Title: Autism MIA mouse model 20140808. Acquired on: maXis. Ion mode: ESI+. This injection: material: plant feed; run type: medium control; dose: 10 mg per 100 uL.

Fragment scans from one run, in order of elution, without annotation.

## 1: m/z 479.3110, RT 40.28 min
peak_mz: 153.004 172.112 234.144 355.229 375.225 440.131 458.395 477.227 477.326 479.313
height: 5839 5248 6235 7426 7524 5546 5146 5742 6137 9999

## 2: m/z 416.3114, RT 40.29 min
peak_mz: 83.982 123.050 178.121 291.148 331.133 347.171 374.254 400.219 413.286 416.313
height: 1277 1087 1305 1114 1087 1305 1168 1222 1739 9999

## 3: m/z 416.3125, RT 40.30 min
peak_mz: 98.124 116.052 161.107 164.112 207.073 237.099 282.185 413.280 414.287 416.315
height: 861 822 822 842 1076 861 1369 900 1918 9999

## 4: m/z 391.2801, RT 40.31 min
peak_mz: 131.057 132.104 174.139 175.138 264.282 323.251 375.232 385.832 389.298 391.284
height: 3352 3242 3132 2636 3022 2693 2856 2746 3022 9999

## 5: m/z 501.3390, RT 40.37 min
peak_mz: 188.117 261.016 265.071 276.023 391.136 419.138 420.141 478.175 499.336 501.339
height: 873 964 994 858 1114 934 1250 2214 1310 9999

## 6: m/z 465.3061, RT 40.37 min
peak_mz: 174.092 188.109 190.119 202.123 216.137 398.281 407.232 447.263 463.315 465.306
height: 4587 3181 3676 9047 2810 3596 9999 3471 8183 5122

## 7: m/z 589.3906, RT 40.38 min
peak_mz: 309.133 313.287 319.218 333.257 505.793 554.938 587.377 587.414 587.548 589.390
height: 1559 1590 1688 2046 1655 1786 3117 2370 2110 9999

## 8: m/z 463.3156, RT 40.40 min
peak_mz: 173.086 174.091 188.109 202.122 216.136 217.147 407.231 408.242 461.805 463.315
height: 1903 2839 3776 3715 2477 4470 8759 2629 2114 9999

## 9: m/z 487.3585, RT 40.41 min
peak_mz: 158.964 187.101 240.912 275.033 331.140 354.263 424.252 485.338 485.344 487.359
height: 1534 1343 1415 1223 1271 1462 1271 1655 3142 9999

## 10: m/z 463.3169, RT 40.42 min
peak_mz: 174.092 188.108 202.123 350.161 391.218 397.232 399.933 407.229 461.274 463.318
height: 1859 1747 4702 1097 1059 1338 1059 2286 1022 9999

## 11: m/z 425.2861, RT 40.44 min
peak_mz: 105.074 150.044 179.122 257.191 322.321 334.292 355.272 382.343 415.847 425.288
height: 1180 1394 1233 1313 1126 1448 1340 1180 1207 9999

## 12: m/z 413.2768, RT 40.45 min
peak_mz: 156.921 158.089 321.026 345.206 367.277 396.397 410.264 411.188 411.276 413.280
height: 1831 2583 2441 2113 4272 3098 1877 1925 2583 9999

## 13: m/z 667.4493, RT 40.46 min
peak_mz: 281.153 310.863 353.274 644.759 664.433 665.409 665.429 665.465 665.940 667.453
height: 3176 3542 2968 2917 5624 3957 3750 3542 2917 9999

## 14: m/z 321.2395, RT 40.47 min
peak_mz: 185.145 234.183 265.139 272.207 278.246 279.102 287.216 319.226 319.268 321.242
height: 1387 1239 1297 1474 1268 1918 1327 2389 2861 9999

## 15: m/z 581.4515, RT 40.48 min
peak_mz: 168.046 301.212 303.229 304.224 304.249 350.250 578.391 578.659 578.865 579.427
height: 3879 9999 7695 4909 3393 3454 5878 4182 3454 4121

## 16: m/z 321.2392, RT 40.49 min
peak_mz: 171.103 184.982 201.106 265.172 266.131 278.249 294.204 319.194 319.231 321.239
height: 595 623 552 552 708 581 510 524 1091 9999

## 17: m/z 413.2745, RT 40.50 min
peak_mz: 107.086 118.861 201.112 202.123 215.176 274.025 346.238 372.180 410.258 411.317
height: 7085 5314 5569 7340 5186 6074 5819 5819 9999 5696

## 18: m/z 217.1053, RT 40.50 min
peak_mz: 137.979 147.084 148.077 149.103 158.074 174.094 202.112 215.147 217.106
height: 1022 1131 1825 365 1970 1313 1204 547 9999

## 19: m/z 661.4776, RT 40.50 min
peak_mz: 151.155 209.116 257.130 335.206 470.249 544.362 659.414 659.470 659.525 661.476
height: 1319 1372 1267 1319 1424 1319 4907 1820 5068 9999

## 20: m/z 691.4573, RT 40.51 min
peak_mz: 214.171 311.863 392.246 421.757 504.810 669.290 687.485 689.435 689.502 691.461
height: 1167 993 1115 940 975 1132 958 1132 2055 9999

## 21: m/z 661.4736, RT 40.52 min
peak_mz: 167.071 216.116 267.079 337.233 369.158 397.233 658.509 659.454 659.514 661.470
height: 1577 1864 1612 1827 1649 1612 4694 2976 5161 9999

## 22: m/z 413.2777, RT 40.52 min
peak_mz: 136.073 154.110 161.137 178.053 217.018 295.276 297.872 398.105 411.379 413.283
height: 2160 2210 2312 2261 2512 2312 2110 2210 2462 9999

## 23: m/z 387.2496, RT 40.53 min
peak_mz: 101.048 134.105 166.085 200.115 311.069 319.684 327.230 329.228 385.195 385.293
height: 2174 2043 2304 2522 2391 2174 9999 3217 6523 5043

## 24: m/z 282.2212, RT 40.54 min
peak_mz: 95.086 131.114 134.100 135.104 170.095 170.149 199.089 238.141 263.129 282.222
height: 649 649 2817 740 779 740 597 637 688 9999

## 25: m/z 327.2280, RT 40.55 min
peak_mz: 149.132 179.183 188.109 212.117 226.118 261.077 271.741 325.173 325.211 327.229
height: 786 982 884 923 1002 884 982 904 9999 2160

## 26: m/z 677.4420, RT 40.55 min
peak_mz: 184.093 223.155 261.232 340.719 393.223 397.232 415.948 675.415 675.495 677.444
height: 3225 3005 3005 3005 3989 5844 2895 3005 5956 9999

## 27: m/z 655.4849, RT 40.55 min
peak_mz: 195.066 325.207 326.206 373.266 451.383 467.807 589.426 653.425 653.517 655.489
height: 3269 9999 5258 3142 3205 3269 3718 5258 6088 8715

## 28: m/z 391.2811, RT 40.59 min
peak_mz: 121.000 155.164 187.123 246.014 292.180 325.213 388.274 389.212 389.260 391.280
height: 2573 2391 2282 1992 2102 6122 1992 2102 6777 9999

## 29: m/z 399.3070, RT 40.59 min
peak_mz: 163.040 240.107 249.178 275.166 317.830 382.868 397.232 397.283 397.327 399.309
height: 1155 1031 1134 1072 1196 1072 4782 1588 1691 9999

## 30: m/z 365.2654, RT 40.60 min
peak_mz: 157.068 199.968 317.213 326.207 345.210 347.305 363.198 363.252 363.289 365.263
height: 1683 1719 1683 1683 1959 1753 1581 3298 2783 9999

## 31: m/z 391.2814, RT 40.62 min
peak_mz: 120.104 137.069 174.086 218.157 263.145 325.212 325.245 327.228 389.261 391.282
height: 1027 1088 1006 1643 1150 2218 1315 1047 1520 9999

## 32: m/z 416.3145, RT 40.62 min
peak_mz: 91.051 135.090 136.075 137.077 195.082 275.244 413.287 414.292 414.352 416.315
height: 1178 1128 5312 1078 1103 1228 3283 2005 1078 9999

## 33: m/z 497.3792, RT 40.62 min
peak_mz: 184.066 291.029 429.314 435.281 464.161 476.402 481.290 495.292 495.339 497.375
height: 2163 2307 2739 3462 2452 2452 2115 2259 2981 9999

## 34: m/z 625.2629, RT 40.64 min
peak_mz: 325.213 326.214 465.225 467.244 493.258 494.290 503.242 538.256 565.249 625.266
height: 9477 1830 1465 1522 1579 1599 2369 4162 1503 9999

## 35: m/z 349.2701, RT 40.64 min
peak_mz: 167.130 179.146 204.099 294.149 309.227 347.212 349.272
height: 1990 408 1786 2092 1786 2907 9999

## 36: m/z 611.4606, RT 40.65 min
peak_mz: 280.243 326.218 355.061 457.284 466.294 550.251 609.275 609.337 609.397 611.460
height: 1708 1490 1382 1463 1653 1979 3008 2086 1463 9999

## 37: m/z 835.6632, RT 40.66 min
peak_mz: 325.208 652.599 653.484 653.597 654.482 654.611 776.592 779.617 831.522 835.668
height: 2313 5307 5405 2378 2442 2737 3877 2671 2280 9999

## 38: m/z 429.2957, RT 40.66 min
peak_mz: 170.082 195.035 197.222 247.118 248.107 285.065 307.153 426.279 426.365 429.297
height: 2445 4077 2282 3423 3152 2445 2391 2174 2228 9999

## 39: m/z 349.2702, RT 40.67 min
peak_mz: 148.079 179.146 193.087 215.135 237.268 289.112 316.007 333.271 347.278 349.272
height: 1950 1902 1268 2634 1561 2634 927 2097 1366 9999

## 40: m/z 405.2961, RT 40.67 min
peak_mz: 180.848 220.110 227.100 253.124 339.161 360.444 372.264 403.197 403.247 405.296
height: 4462 4545 3222 3884 3056 3139 4133 4628 4133 9999

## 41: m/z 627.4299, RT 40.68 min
peak_mz: 325.211 326.213 327.211 503.252 538.254 566.249 567.256 597.219 625.261 627.433
height: 9999 2170 1495 1110 1174 1012 1431 1174 3408 7587

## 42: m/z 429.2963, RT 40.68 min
peak_mz: 95.086 167.063 177.020 229.080 247.092 303.154 426.303 427.278 427.305 429.300
height: 2204 1794 2512 2051 4870 1743 2051 2153 3383 9999

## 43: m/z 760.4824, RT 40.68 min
peak_mz: 167.979 184.075 325.209 326.206 377.342 415.232 439.226 457.242 758.558 760.487
height: 4755 5034 4265 3217 3357 3986 5805 3357 4196 9999

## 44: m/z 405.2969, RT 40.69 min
peak_mz: 174.134 184.177 205.071 220.102 269.053 286.143 310.344 371.267 403.202 405.296
height: 1999 1950 1854 1756 2146 1902 2243 1854 2390 9999

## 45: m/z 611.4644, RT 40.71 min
peak_mz: 226.951 325.206 326.216 328.223 452.157 491.043 547.225 549.092 555.289 611.471
height: 2866 3742 2632 2573 1754 2807 2106 1988 1871 9999

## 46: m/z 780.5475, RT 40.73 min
peak_mz: 120.020 146.984 162.144 184.076 185.086 575.511 597.497 721.477 777.547 780.553
height: 1695 6747 1937 2802 1730 3911 2214 2214 1972 9999

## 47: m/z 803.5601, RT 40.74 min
peak_mz: 139.157 146.980 338.268 339.077 523.334 602.514 623.501 624.502 747.519 803.566
height: 4099 5654 3852 3935 5410 3935 7948 9833 4917 9999

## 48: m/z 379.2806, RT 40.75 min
peak_mz: 359.026 364.192 377.264 377.298 377.322 379.284
height: 893 923 1042 2291 1220 9999

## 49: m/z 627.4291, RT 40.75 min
peak_mz: 147.857 325.209 326.221 327.228 361.222 379.227 522.276 553.220 569.368 627.431
height: 1814 9999 5351 1814 2832 1947 2301 2035 1991 8539

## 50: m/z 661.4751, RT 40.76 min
peak_mz: 303.231 316.287 380.274 439.388 614.454 658.504 659.405 659.455 659.521 661.474
height: 2151 2617 1919 2209 2267 2558 2151 1919 4301 9999

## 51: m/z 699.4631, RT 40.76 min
peak_mz: 81.896 335.214 399.301 420.235 430.916 441.307 552.393 637.237 641.411 696.436
height: 8199 8999 7599 9999 7599 9599 6999 8999 7199 7799

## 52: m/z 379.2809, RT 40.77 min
peak_mz: 93.019 105.072 184.069 237.075 361.279 377.011 377.266 377.335 379.280
height: 1061 806 727 845 629 197 1611 648 9999

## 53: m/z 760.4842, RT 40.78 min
peak_mz: 184.071 325.212 415.228 420.137 504.243 601.514 695.404 758.463 758.562 760.485
height: 4062 2396 2656 2551 3281 3698 3698 2447 3332 9999

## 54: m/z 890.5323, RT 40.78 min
peak_mz: 177.120 184.075 407.249 461.334 559.751 707.462 760.488 831.448 887.470 890.535
height: 2242 2485 2546 2727 2727 4182 2666 3332 3152 9999

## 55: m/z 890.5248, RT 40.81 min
peak_mz: 143.081 342.212 613.242 627.529 707.458 708.465 709.453 752.529 886.067 890.533
height: 2597 2099 2486 2320 7846 6352 2597 2154 2927 9999

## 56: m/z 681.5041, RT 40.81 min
peak_mz: 153.918 325.214 326.216 327.213 327.246 500.890 551.327 562.413 621.747 677.487
height: 1362 9999 3559 1485 1332 1332 1300 1455 1393 2198

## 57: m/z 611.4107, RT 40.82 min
peak_mz: 179.109 225.234 304.201 325.213 327.223 328.219 405.814 553.660 609.367 611.413
height: 364 420 343 308 441 294 301 315 336 9999

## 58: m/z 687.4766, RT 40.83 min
peak_mz: 184.088 353.221 429.245 469.556 617.381 684.354 684.411 685.377 685.442 687.483
height: 2429 2656 2993 2541 2881 2768 2485 2485 6835 9999

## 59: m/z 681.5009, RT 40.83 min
peak_mz: 209.079 325.212 325.265 326.218 327.218 375.275 399.289 677.539 679.447 679.479
height: 625 9999 637 2063 937 700 750 550 625 950

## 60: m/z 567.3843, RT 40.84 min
peak_mz: 100.083 241.113 243.128 248.245 282.273 290.016 290.162 496.312 564.321 567.384
height: 1230 1283 1047 1256 2878 1125 1073 1230 1204 9999
